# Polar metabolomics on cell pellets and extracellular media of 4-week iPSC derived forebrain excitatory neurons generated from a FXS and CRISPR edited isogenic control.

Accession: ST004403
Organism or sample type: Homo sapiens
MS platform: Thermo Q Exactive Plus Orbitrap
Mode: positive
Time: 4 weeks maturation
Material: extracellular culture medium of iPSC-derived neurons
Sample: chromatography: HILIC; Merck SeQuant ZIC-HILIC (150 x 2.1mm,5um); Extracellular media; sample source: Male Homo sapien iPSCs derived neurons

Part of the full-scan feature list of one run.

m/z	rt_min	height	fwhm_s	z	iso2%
96.081	7.19	6.8e5	73	-	-
113.071	7.19	6.0e5	63	1	-
74.097	7.22	7.3e6	4	-	-
166.053	7.22	8.3e5	14	1	-
90.092	7.24	9.1e5	36	-	-
73.077	7.24	7.6e5	45	1	-
255.101	7.29	1.2e6	10	1	6
74.061	7.32	7.7e5	9	-	-
168.077	7.36	9.6e5	12	1	-
158.154	7.36	5.9e5	37	-	-
212.095	7.39	2.5e7	19	1	5
294.118	7.39	8.2e6	9	1	2
239.106	7.39	9.0e5	16	1	5
74.097	7.48	7.1e6	10	-	-
205.068	7.48	2.2e6	16	1	-
267.174	7.48	5.7e5	72	-	-
139.123	7.51	9.0e5	141	-	-
116.071	7.53	1.5e7	25	-	-
74.097	7.58	7.8e6	9	-	-
128.954	7.60	5.0e5	7	-	-
147.113	7.63	1.1e6	59	-	-
70.066	7.65	6.3e5	27	-	-
102.055	7.68	7.0e6	4	-	-
305.070	7.68	8.4e5	17	1	-
74.061	7.70	1.2e7	6	1	-
234.077	7.72	7.5e6	14	1	5
156.077	7.72	5.2e6	7	-	-
250.051	7.72	1.7e6	20	-	-
244.098	7.72	1.3e6	14	1	5
97.077	7.72	1.1e6	52	1	-
120.066	7.75	1.0e8	10	1	1
212.095	7.75	2.8e7	14	1	5
74.061	7.75	2.2e7	10	1	-
222.116	7.75	6.5e6	16	1	4
164.029	7.75	2.8e6	20	1	-
365.105	7.75	1.1e6	17	-	-
103.059	7.75	9.6e5	11	1	-
125.071	7.75	7.2e5	108	-	-
146.081	7.75	7.1e5	16	-	-
214.067	7.75	7.0e5	13	-	-
